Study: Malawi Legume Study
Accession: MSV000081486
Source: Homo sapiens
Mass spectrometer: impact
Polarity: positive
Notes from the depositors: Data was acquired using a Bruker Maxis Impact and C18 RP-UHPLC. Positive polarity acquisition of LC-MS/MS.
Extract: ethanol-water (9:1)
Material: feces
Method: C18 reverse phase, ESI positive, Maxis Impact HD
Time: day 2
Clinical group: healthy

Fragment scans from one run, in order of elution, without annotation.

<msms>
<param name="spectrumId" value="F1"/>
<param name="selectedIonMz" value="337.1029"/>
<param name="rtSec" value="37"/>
<mass_to_charge>264.121 86.098 278.043 146.982 227.058 245.082 115.088 85.039 156.079 242.111 190.055 102.052 144.065 271.087 305.103 98.049 126.058 245.049 303.061 259.030 86.063 100.894</mass_to_charge>
<y>1000 829 829 781 756 756 732 707 707 683 659 634 634 610 610 586 586 586 586 561 537 537</y>
</msms>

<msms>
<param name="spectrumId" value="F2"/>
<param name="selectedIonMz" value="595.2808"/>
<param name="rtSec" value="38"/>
<mass_to_charge>204.084 366.136 186.074 126.055 233.147 436.230 144.064 138.053 449.219 234.148 367.140 168.066 187.141 246.138 168.033 212.092 186.037 418.210 127.041 127.055 205.087 229.114</mass_to_charge>
<y>1000 888 607 576 462 390 349 249 173 123 115 96 88 79 73 66 52 52 51 50 50 49</y>
</msms>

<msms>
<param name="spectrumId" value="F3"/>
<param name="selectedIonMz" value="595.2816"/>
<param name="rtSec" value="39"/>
<mass_to_charge>204.085 366.138 233.148 436.228 186.074 126.053 138.055 449.225 144.063 168.064 246.144 595.283 234.154 84.048 367.133 418.220 187.147 437.233 187.078 436.174 127.056 407.054</mass_to_charge>
<y>1000 997 844 653 577 412 316 236 225 161 156 146 89 75 74 65 60 59 51 51 49 49</y>
</msms>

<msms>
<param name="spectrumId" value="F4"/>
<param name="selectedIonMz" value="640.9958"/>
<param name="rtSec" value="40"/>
<mass_to_charge>602.030 641.005 572.603 306.142 219.122 246.004 366.143 204.085 508.982 622.018 394.064 435.196 538.015 75.049 306.912 380.906 510.088 594.050 637.760 168.971 345.094 558.256</mass_to_charge>
<y>1000 645 363 267 259 252 237 222 222 222 215 215 207 200 200 200 200 200 200 185 185 185</y>
</msms>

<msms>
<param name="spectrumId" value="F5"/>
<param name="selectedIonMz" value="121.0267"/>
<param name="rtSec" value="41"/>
<mass_to_charge>121.030 103.061 105.068 102.047 104.055 102.012 119.023 114.998 96.998</mass_to_charge>
<y>1000 675 388 337 312 300 275 250 212</y>
</msms>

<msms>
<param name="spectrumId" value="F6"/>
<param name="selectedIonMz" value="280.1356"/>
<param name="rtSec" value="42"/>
<mass_to_charge>116.072 136.075 280.133 137.078 117.074 114.056 264.121 262.111 116.042 120.079 216.104 91.054 196.922 270.979 126.053 274.910 229.989 266.111 138.020 140.002 142.056 232.981</mass_to_charge>
<y>1000 979 178 85 84 75 69 42 36 36 35 33 31 31 30 29 27 27 25 25 25 25</y>
</msms>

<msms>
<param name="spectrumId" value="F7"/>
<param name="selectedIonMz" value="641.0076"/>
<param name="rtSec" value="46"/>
<mass_to_charge>641.005 602.030 622.497 337.095 477.167 541.268 228.972 439.071 453.902 466.935 517.770 437.995 329.135 596.916 126.051 316.944 373.959 458.968 502.038 187.083 242.040 255.004</mass_to_charge>
<y>1000 741 435 400 376 376 365 329 329 329 318 294 282 282 271 271 271 271 271 259 259 259</y>
</msms>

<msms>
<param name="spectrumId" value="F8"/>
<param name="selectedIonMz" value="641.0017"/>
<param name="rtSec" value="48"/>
<mass_to_charge>641.000 602.025 329.106 581.019 603.026 638.977 415.968 477.990 172.003 480.070 250.981 572.334 613.569 254.037 329.026 499.086 249.048 517.996 138.054 306.925 309.906 386.477</mass_to_charge>
<y>1000 646 260 260 260 247 220 220 213 213 207 193 193 173 173 173 160 160 153 147 147 147</y>
</msms>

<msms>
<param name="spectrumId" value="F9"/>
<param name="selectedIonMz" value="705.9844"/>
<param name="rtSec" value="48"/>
<mass_to_charge>644.012 705.991 643.895 645.023 644.356 581.469 602.021 295.961 478.488 621.712 516.553 640.952 409.872 544.241 245.937 395.170 685.981 687.546 522.439 555.802 268.907 546.965</mass_to_charge>
<y>1000 250 189 163 138 128 128 122 119 119 106 106 99 99 93 93 93 93 90 90 87 87</y>
</msms>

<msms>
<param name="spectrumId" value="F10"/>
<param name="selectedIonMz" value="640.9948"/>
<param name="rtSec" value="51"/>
<mass_to_charge>641.000 602.023 582.025 144.067 502.967 243.936 540.019 125.990 594.090 435.960 502.489 565.491 221.009 634.366 187.971 488.020 511.191 516.062 543.189 311.133 367.094 623.060</mass_to_charge>
<y>1000 708 339 323 291 276 276 268 228 220 213 205 189 189 181 181 181 181 181 173 173 173</y>
</msms>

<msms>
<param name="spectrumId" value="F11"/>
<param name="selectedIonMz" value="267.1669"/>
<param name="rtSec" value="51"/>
<mass_to_charge>267.168 137.059 257.034 250.138 216.066 238.908 211.027 255.039 170.071 221.901 230.054 193.016 232.029 162.003 163.916 165.024 216.969 249.076 251.145 122.034 124.953 167.119</mass_to_charge>
<y>1000 297 145 134 128 99 96 96 84 78 76 73 73 67 67 67 64 64 61 58 58 58</y>
</msms>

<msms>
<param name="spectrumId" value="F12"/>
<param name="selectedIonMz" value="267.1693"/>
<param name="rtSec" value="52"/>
<mass_to_charge>267.165 250.144 137.058 211.031 167.115 193.016 212.030 263.096 175.008 257.036 217.049 174.042 247.037 261.066 248.864 160.911 169.015 243.129 132.091 167.019 120.084 153.072</mass_to_charge>
<y>1000 370 331 172 143 138 122 119 106 87 82 79 79 79 77 74 63 63 61 61 58 58</y>
</msms>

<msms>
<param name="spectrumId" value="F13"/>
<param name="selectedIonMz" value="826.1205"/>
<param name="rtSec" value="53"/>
<mass_to_charge>622.031 188.069 205.095 623.031 540.007 189.072 475.987 644.012 622.125 204.064 206.099 243.938 624.024 674.949 558.017 515.477 495.039 568.022 369.154 478.471 146.061 265.023</mass_to_charge>
<y>1000 249 201 122 89 48 45 44 43 42 40 38 38 38 37 36 35 34 32 32 30 30</y>
</msms>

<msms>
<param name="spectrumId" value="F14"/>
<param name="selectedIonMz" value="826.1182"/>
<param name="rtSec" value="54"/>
<mass_to_charge>622.030 205.094 188.068 623.036 540.002 146.060 189.072 644.028 331.950 330.900 289.941 475.956 476.000 621.828 204.050 428.865 188.154 700.560 624.580 247.932 143.073 539.953</mass_to_charge>
<y>1000 198 190 144 81 73 50 46 42 35 32 32 30 30 29 29 28 28 27 26 25 25</y>
</msms>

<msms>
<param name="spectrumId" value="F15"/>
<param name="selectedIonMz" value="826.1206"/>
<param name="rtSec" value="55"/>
<mass_to_charge>622.029 205.096 188.068 623.026 146.060 644.016 558.017 206.105 540.007 203.056 206.055 269.932 191.956 722.646 189.073 524.209 331.958 329.956 624.039 354.944 477.987 449.175</mass_to_charge>
<y>1000 307 252 130 124 51 41 39 37 31 25 24 21 21 21 21 20 20 20 19 19 18</y>
</msms>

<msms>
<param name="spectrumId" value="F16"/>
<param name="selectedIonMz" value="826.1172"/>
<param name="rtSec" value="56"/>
<mass_to_charge>622.030 205.095 188.069 623.026 540.009 621.927 206.101 146.057 203.050 444.014 477.991 644.024 723.735 558.022 646.030 621.859 645.041 558.999 359.880 541.008 380.118 274.930</mass_to_charge>
<y>1000 362 238 143 64 48 42 37 29 28 27 24 22 22 22 21 21 20 19 19 18 17</y>
</msms>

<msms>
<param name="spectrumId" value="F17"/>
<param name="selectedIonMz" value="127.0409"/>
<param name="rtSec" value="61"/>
<mass_to_charge>127.041 84.962 102.970 109.016 96.054 83.012 120.980 86.968</mass_to_charge>
<y>1000 321 142 93 89 68 65 62</y>
</msms>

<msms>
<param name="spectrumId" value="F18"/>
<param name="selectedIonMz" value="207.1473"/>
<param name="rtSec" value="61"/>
<mass_to_charge>189.073 207.145 190.125 147.064 160.094 188.066 190.073 148.067 182.980 118.068 119.073 161.075 140.068 183.008 186.043 159.006 143.071 145.081 141.982 189.020 91.056 138.108</mass_to_charge>
<y>1000 556 332 228 131 99 86 79 72 70 61 59 50 50 48 47 45 45 43 39 38 38</y>
</msms>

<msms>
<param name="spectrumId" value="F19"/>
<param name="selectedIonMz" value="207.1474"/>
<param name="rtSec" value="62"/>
<mass_to_charge>207.145 190.121 189.070 91.055 119.065 145.084 147.060 190.072 146.058 191.127 143.999 148.067 166.795 84.962 125.993 162.003 83.053 181.032 201.005 135.118 189.031 165.076</mass_to_charge>
<y>1000 528 365 136 124 74 74 73 59 58 52 50 47 46 46 42 40 40 38 35 35 32</y>
</msms>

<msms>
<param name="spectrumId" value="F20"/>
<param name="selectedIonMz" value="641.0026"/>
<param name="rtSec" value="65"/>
<mass_to_charge>641.006 602.024 622.027 374.855 356.889 204.094 503.061 310.046 541.870 285.982 419.045 138.054 291.926 413.998 247.936 328.058 483.085 552.597 145.992 301.044 508.966 168.004</mass_to_charge>
<y>1000 931 283 271 245 233 233 214 214 189 182 170 170 170 164 164 164 164 157 151 151 145</y>
</msms>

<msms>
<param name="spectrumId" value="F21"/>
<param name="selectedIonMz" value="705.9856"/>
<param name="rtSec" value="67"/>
<mass_to_charge>644.012 705.979 645.013 602.024 375.107 623.034 663.898 205.001 209.056 204.077 441.883 152.976 268.028 361.119 685.986 393.233 398.900 242.926 457.984 637.448 237.135 374.993</mass_to_charge>
<y>1000 279 240 166 78 72 68 66 64 57 55 51 51 49 49 47 47 45 45 45 43 43</y>
</msms>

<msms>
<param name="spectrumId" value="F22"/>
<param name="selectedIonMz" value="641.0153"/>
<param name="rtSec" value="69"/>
<mass_to_charge>641.011 602.024 125.991 486.102 388.083 450.992 393.968 579.102 619.955 539.482 315.361 429.419 564.936 246.104 255.025 404.901 597.969 306.084 473.103 632.700 328.731 204.062</mass_to_charge>
<y>1000 809 443 298 267 260 252 252 237 229 214 214 214 206 206 206 206 198 198 198 191 183</y>
</msms>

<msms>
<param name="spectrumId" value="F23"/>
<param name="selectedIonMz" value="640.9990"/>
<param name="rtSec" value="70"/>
<mass_to_charge>641.001 602.023 562.011 560.210 366.136 353.953 212.918 230.129 462.520 617.969 622.034 452.919 322.693 310.004 333.946 442.064 517.338 418.062 501.748 495.552 341.260 388.974</mass_to_charge>
<y>1000 478 266 261 207 187 167 158 158 158 158 148 138 133 133 133 133 128 128 123 118 118</y>
</msms>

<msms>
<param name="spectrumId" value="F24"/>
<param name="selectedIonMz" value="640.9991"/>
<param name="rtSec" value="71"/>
<mass_to_charge>602.025 640.996 539.999 362.113 271.115 605.435 467.142 291.941 561.189 567.030 144.057 330.011 499.958 520.454 585.153 503.107 603.038 206.968 454.011 477.901 316.122 126.053</mass_to_charge>
<y>1000 586 360 307 287 287 260 253 247 227 187 180 180 180 180 173 173 167 167 167 160 153</y>
</msms>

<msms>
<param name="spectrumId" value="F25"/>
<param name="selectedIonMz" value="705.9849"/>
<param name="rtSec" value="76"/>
<mass_to_charge>644.018 705.980 645.002 602.027 582.010 366.145 622.028 458.849 187.103 566.565 290.925 501.477 575.126 325.162 505.998 645.974 657.224 552.257 627.399 331.943 541.980 675.454</mass_to_charge>
<y>1000 254 191 126 79 77 69 65 61 59 57 55 55 53 51 51 49 47 47 45 45 43</y>
</msms>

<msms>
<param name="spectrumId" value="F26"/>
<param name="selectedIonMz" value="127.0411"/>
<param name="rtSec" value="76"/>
<mass_to_charge>127.038 84.961 102.964 102.981 82.068 103.974 84.938 104.974 116.963 108.041</mass_to_charge>
<y>1000 408 100 83 60 51 49 49 45 36</y>
</msms>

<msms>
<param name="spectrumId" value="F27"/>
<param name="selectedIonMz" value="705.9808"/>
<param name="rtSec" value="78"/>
<mass_to_charge>644.010 705.989 602.015 645.000 641.522 658.003 330.169 397.091 448.979 434.078 603.030 686.615 187.112 615.675 670.542 194.946 280.865 229.992 483.060 483.958 89.110 331.950</mass_to_charge>
<y>1000 422 237 143 86 86 83 83 83 81 78 78 73 73 73 70 70 68 68 68 65 65</y>
</msms>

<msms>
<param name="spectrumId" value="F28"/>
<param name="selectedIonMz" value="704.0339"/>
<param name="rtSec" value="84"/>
<mass_to_charge>644.004 622.028 645.019 602.018 143.999 601.963 643.894 365.893 503.086 447.809 629.024 133.047 452.960 643.602 370.068 562.958 387.027 309.943 361.275 608.401 664.728 531.077</mass_to_charge>
<y>1000 255 214 90 88 86 77 73 73 71 71 69 64 64 62 62 60 58 58 58 58 56</y>
</msms>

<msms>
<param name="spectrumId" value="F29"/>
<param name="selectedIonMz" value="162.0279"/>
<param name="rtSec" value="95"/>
<mass_to_charge>144.041 104.021 147.063 151.023 85.027 149.975 97.992 116.939 89.041 106.064 134.048</mass_to_charge>
<y>1000 510 471 431 392 392 373 373 333 333 314</y>
</msms>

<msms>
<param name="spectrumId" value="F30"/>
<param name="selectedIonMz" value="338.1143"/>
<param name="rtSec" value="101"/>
<mass_to_charge>130.065 122.079 199.063 212.985 333.998 243.059 285.107 300.090 250.887 312.191 331.218 291.099 313.088 178.058 162.049 244.142 284.806 214.950 315.069</mass_to_charge>
<y>1000 523 492 492 461 431 431 431 369 369 369 354 354 338 323 323 292 261 246</y>
</msms>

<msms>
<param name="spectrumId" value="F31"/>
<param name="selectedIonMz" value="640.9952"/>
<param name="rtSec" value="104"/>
<mass_to_charge>602.035 603.031 541.998 91.041 144.067 563.749 330.107 470.668 605.493 570.286 543.004 335.064 602.665 519.061 283.104 540.006 620.436 226.929 309.694 337.203 511.438 171.033</mass_to_charge>
<y>1000 691 553 500 479 415 383 372 372 351 340 319 319 308 298 298 287 277 277 277 277 266</y>
</msms>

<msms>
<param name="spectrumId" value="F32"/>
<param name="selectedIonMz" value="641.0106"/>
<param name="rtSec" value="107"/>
<mass_to_charge>602.026 641.008 540.001 622.050 186.077 455.998 582.017 353.157 405.169 311.164 601.986 309.947 370.923 392.992 435.960 247.931 246.913 75.049 248.842 275.116 464.253 482.792</mass_to_charge>
<y>1000 673 327 302 289 289 277 264 239 233 233 220 214 214 208 201 176 170 170 170 170 164</y>
</msms>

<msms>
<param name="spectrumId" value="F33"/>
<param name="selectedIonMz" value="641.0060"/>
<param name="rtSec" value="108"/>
<mass_to_charge>602.024 598.774 601.957 322.103 387.084 483.388 186.075 303.116 197.130 207.074 325.901 458.861 373.952 490.754 204.083 600.039 619.869 601.234 169.016 242.923 338.998 374.027</mass_to_charge>
<y>1000 308 308 293 248 241 233 226 218 218 211 211 203 203 196 196 196 188 180 180 180 180</y>
</msms>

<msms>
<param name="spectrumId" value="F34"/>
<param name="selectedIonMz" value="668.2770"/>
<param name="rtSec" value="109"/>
<mass_to_charge>622.026 668.270 522.239 126.054 319.140 186.072 285.086 302.108 641.011 125.990 623.019 239.081 579.125 641.504 523.223 623.061 351.974 439.935 357.210 449.181 664.773 159.091</mass_to_charge>
<y>1000 277 191 189 167 125 125 120 110 103 98 96 86 86 83 83 81 81 78 78 78 76</y>
</msms>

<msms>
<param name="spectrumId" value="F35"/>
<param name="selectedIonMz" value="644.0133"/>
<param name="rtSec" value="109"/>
<mass_to_charge>644.011 641.005 602.027 542.020 189.010 455.990 490.829 538.037 337.190 640.958 436.112 535.585 414.959 280.166 357.063 551.402 212.916 352.814 345.803 480.703 366.148 368.035</mass_to_charge>
<y>1000 146 140 50 41 39 39 38 37 37 36 35 34 32 32 32 30 30 28 28 27 27</y>
</msms>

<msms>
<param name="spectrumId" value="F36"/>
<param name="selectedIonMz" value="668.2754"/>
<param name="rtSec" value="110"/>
<mass_to_charge>622.029 319.137 285.090 522.205 302.114 204.086 509.223 623.042 665.288 594.494 285.954 524.238 459.321 621.873 199.212 523.487 228.264 289.935 561.190 640.970 109.085 197.068</mass_to_charge>
<y>1000 408 198 182 155 128 125 122 111 109 106 106 103 103 101 101 98 98 98 95 90 87</y>
</msms>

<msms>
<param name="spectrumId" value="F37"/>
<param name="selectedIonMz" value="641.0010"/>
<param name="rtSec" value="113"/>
<mass_to_charge>602.024 204.082 513.497 310.988 250.019 378.147 572.006 248.979 248.085 546.536 358.007 354.969 395.030 576.941 184.951 562.034 224.031 293.092 419.022 455.991 483.531 297.991</mass_to_charge>
<y>1000 592 500 474 447 447 447 434 421 421 408 395 395 395 368 368 355 355 355 355 355 342</y>
</msms>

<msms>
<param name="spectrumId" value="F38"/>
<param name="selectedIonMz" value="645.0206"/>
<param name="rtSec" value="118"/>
<mass_to_charge>645.013 204.084 144.066 186.966 370.092 638.998 168.067 311.943 348.920 145.127 149.059 364.810 592.902 186.075 187.081 567.680 251.081 269.225 397.964 158.949 604.019 244.962</mass_to_charge>
<y>1000 808 606 374 364 343 313 313 313 293 293 283 273 263 263 263 252 252 252 242 242 232</y>
</msms>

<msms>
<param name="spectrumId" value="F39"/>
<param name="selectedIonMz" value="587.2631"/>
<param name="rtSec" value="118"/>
<mass_to_charge>204.083 186.074 126.055 366.133 344.173 144.065 205.090 459.251 231.094 203.101 472.818 508.503 376.127 139.052 158.999 557.992 75.036 97.048 168.056 580.190 352.410 548.281</mass_to_charge>
<y>1000 597 312 167 153 148 126 124 116 105 105 99 97 91 89 86 81 81 81 81 78 78</y>
</msms>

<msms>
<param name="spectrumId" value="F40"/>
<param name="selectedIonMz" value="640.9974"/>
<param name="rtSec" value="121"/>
<mass_to_charge>641.004 602.030 314.891 601.986 538.008 179.109 434.809 518.006 540.014 601.878 613.492 249.920 186.073 269.938 589.461 239.093 528.606 218.919 243.935 377.009 560.544 335.139</mass_to_charge>
<y>1000 627 178 170 158 154 154 154 142 134 134 121 117 117 117 113 113 109 109 109 109 105</y>
</msms>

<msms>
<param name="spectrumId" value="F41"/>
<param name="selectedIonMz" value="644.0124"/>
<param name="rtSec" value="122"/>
<mass_to_charge>644.009 641.004 602.003 602.031 464.130 624.079 144.071 317.817 376.100 310.973 350.989 541.104 637.543 635.959 370.868 527.389 606.184 399.363 631.027 286.935 205.086 331.951</mass_to_charge>
<y>1000 237 123 106 46 46 45 45 45 44 44 44 42 40 38 38 38 37 37 36 34 33</y>
</msms>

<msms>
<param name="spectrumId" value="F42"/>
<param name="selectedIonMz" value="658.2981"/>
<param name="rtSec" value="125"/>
<mass_to_charge>204.085 366.135 186.075 138.055 385.208 585.335 168.066 386.205 602.030 552.480 144.067 526.341 496.231 362.979 288.157 289.156 367.143 499.985 609.370 656.229 365.991 494.670</mass_to_charge>
<y>1000 451 392 305 288 157 142 111 105 100 98 98 96 94 91 89 89 87 85 76 74 74</y>
</msms>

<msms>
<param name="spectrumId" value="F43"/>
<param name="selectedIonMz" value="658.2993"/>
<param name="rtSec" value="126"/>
<mass_to_charge>204.084 385.207 366.139 186.072 144.064 138.055 168.064 585.328 386.209 205.089 288.155 496.252 126.055 586.326 385.149 387.210 394.704 367.144 366.099 567.323 577.276 577.548</mass_to_charge>
<y>1000 972 680 511 280 211 200 193 188 164 138 127 106 104 89 74 70 66 60 59 57 56</y>
</msms>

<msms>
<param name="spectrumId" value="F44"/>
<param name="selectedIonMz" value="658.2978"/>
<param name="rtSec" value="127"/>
<mass_to_charge>204.085 385.206 186.074 585.320 366.138 126.056 138.056 168.068 187.075 144.064 586.326 288.152 496.244 622.008 577.272 386.208 213.111 342.132 99.065 110.073 205.088 442.659</mass_to_charge>
<y>1000 572 416 288 272 205 205 150 121 116 103 82 82 82 81 65 62 59 52 52 52 51</y>
</msms>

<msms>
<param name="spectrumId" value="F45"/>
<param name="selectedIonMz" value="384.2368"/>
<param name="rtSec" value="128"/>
<mass_to_charge>86.098 384.236 342.220 244.163 185.126 157.132 341.222 376.185 314.166 201.083 243.938 350.015 237.163 358.397 361.239 83.061 323.212 315.175 331.209 314.216 146.063 213.118</mass_to_charge>
<y>1000 350 281 255 238 226 204 201 148 109 92 90 85 83 80 78 75 73 73 68 66 66</y>
</msms>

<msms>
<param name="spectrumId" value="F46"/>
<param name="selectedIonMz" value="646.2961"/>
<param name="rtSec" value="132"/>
<mass_to_charge>644.006 204.086 363.006 144.062 186.075 561.333 126.054 187.138 345.001 472.228 582.085 168.057 294.006 378.091 391.158 156.008 244.165 366.130 142.093 277.066 422.079 486.505</mass_to_charge>
<y>1000 405 240 181 178 178 159 140 118 112 100 97 93 93 93 90 90 90 87 87 87 84</y>
</msms>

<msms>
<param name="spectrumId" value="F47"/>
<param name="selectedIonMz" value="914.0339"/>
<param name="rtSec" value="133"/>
<mass_to_charge>293.012 294.012 644.013 168.061 892.509 292.952 612.944 204.087 807.248 312.028 769.834 578.895 394.881 281.016 502.528 765.299 386.994 436.135 518.905 768.437 469.507 766.179</mass_to_charge>
<y>1000 145 136 118 75 74 72 68 68 61 61 59 57 55 55 55 53 53 53 53 51 51</y>
</msms>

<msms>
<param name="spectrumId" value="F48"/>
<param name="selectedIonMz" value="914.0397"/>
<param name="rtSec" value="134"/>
<mass_to_charge>293.013 294.013 644.014 311.026 591.995 492.898 253.735 554.597 204.086 404.056 591.359 138.056 390.890 515.053 853.629 565.759 462.426 588.369 834.680 213.115 276.972 522.215</mass_to_charge>
<y>1000 249 107 92 77 73 69 67 65 63 63 61 61 61 61 59 57 57 57 56 56 56</y>
</msms>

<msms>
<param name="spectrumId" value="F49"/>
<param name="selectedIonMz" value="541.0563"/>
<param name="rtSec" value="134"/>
<mass_to_charge>271.031 156.010 273.023 272.031 155.985 270.984 257.098 446.973 270.140 308.969 195.127 158.006 180.068 262.117 146.064 332.139 377.156 464.995 267.126 428.043 297.901 92.043</mass_to_charge>
<y>1000 456 123 92 85 64 52 50 49 49 47 46 46 46 44 43 42 42 40 40 39 37</y>
</msms>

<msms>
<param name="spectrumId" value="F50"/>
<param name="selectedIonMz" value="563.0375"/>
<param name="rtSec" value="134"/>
<mass_to_charge>293.012 311.026 294.013 295.009 310.984 312.025 360.716 96.045 323.895 421.944 345.022 441.061 470.140 560.744 201.008 266.151 290.009 230.110 311.065 357.231 394.105 422.200</mass_to_charge>
<y>1000 117 116 56 34 32 28 27 26 26 25 25 25 25 23 23 22 21 21 21 21 21</y>
</msms>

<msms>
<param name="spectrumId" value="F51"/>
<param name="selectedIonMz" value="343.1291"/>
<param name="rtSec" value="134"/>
<mass_to_charge>343.130 341.269 308.966 177.057 341.150 287.003 192.065 167.021 129.100 155.105 267.967 227.141 301.152 139.087 319.053 184.117 260.041 339.217 213.119 269.101 319.025 231.077</mass_to_charge>
<y>1000 109 57 54 54 52 48 46 44 44 41 40 40 38 36 35 35 35 33 32 32 30</y>
</msms>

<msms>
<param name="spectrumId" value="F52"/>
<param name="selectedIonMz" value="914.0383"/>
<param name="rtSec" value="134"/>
<mass_to_charge>293.011 204.090 295.010 271.029 368.230 765.577 168.066 666.869 415.893 518.300 279.911 465.551 821.456 294.019 126.052 777.579 186.076 623.032 693.286 485.943 542.946 728.299</mass_to_charge>
<y>1000 158 140 134 122 116 113 110 104 104 102 102 99 96 90 90 87 87 84 81 81 81</y>
</msms>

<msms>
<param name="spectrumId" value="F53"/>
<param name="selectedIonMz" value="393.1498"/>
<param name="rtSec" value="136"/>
<mass_to_charge>216.086 393.155 240.085 300.106 217.090 301.110 375.140 204.086 230.101 343.113 240.055 283.092 218.098 225.061 161.170 128.067 144.068 344.983 222.977 256.957 136.929 229.106</mass_to_charge>
<y>1000 615 376 254 206 155 101 99 99 98 94 92 82 69 66 62 60 59 57 57 55 53</y>
</msms>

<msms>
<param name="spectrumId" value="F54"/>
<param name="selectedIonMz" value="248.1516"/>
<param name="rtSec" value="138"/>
<mass_to_charge>225.089 226.060 248.150 229.201 155.117 226.095 243.089 240.137 179.081 119.050 147.052 210.063 101.072 204.048 121.064 226.025 112.112 148.050 113.116 225.053 239.103 91.057</mass_to_charge>
<y>1000 987 939 431 374 201 171 141 126 121 116 109 103 101 93 93 91 89 84 80 80 77</y>
</msms>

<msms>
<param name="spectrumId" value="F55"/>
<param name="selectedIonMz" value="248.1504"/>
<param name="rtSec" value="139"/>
<mass_to_charge>225.089 248.150 229.201 155.118 226.092 112.110 240.136 129.139 156.123 120.056 84.081 131.052 212.173 119.050 203.226 91.054 181.064 197.128 163.039 172.141 226.057 182.070</mass_to_charge>
<y>1000 672 397 385 207 116 116 115 91 72 71 65 56 53 51 44 43 41 40 37 34 33</y>
</msms>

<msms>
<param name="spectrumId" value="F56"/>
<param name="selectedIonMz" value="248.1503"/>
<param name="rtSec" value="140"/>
<mass_to_charge>248.151 225.089 229.201 155.116 226.090 119.049 240.141 227.143 210.063 112.115 212.173 120.056 129.138 230.200 226.056 211.072 141.067 113.071 203.221 226.125 84.083 218.133</mass_to_charge>
<y>1000 906 461 245 84 83 74 60 51 50 48 45 44 36 35 35 33 32 31 26 24 23</y>
</msms>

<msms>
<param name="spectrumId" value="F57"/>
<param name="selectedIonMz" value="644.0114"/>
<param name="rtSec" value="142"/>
<mass_to_charge>644.012 641.004 622.033 641.497 602.026 519.041 638.213 193.031 344.082 531.449 405.087 266.995 538.086 565.231 601.997 159.089 261.040 538.007 252.935 521.683 602.935 144.067</mass_to_charge>
<y>1000 193 119 94 87 85 83 80 80 78 76 73 71 71 71 69 69 67 64 64 64 62</y>
</msms>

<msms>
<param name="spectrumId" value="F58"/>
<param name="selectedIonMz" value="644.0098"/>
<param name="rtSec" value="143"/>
<mass_to_charge>644.010 641.003 602.030 641.502 641.992 496.897 641.254 252.839 204.086 562.002 167.057 582.080 581.967 419.068 468.018 86.099 214.982 223.064 315.062 466.774 487.562 589.122</mass_to_charge>
<y>1000 294 136 129 74 71 65 58 56 56 52 52 50 49 49 47 45 45 45 45 45 45</y>
</msms>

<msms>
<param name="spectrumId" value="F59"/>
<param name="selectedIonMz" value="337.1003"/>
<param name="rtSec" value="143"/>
<mass_to_charge>337.103 159.074 185.910 207.066 247.087 274.183 234.120 272.165 303.943 282.921 287.047 194.079 210.900 278.148 298.935 320.127 115.073 296.990 145.074 194.119 228.180 282.099</mass_to_charge>
<y>1000 76 68 64 64 64 61 61 61 59 57 54 54 54 52 52 47 47 45 42 42 42</y>
</msms>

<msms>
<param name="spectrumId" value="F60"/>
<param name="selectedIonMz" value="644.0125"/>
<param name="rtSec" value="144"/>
<mass_to_charge>644.009 641.001 602.023 621.959 413.974 641.516 229.134 510.710 603.031 589.587 185.983 288.992 473.889 594.716 640.937 641.364 126.056 316.958 122.025 593.182 596.507 641.638</mass_to_charge>
<y>1000 124 104 40 30 30 29 29 27 26 26 26 23 23 23 23 22 22 22 22 22 22</y>
</msms>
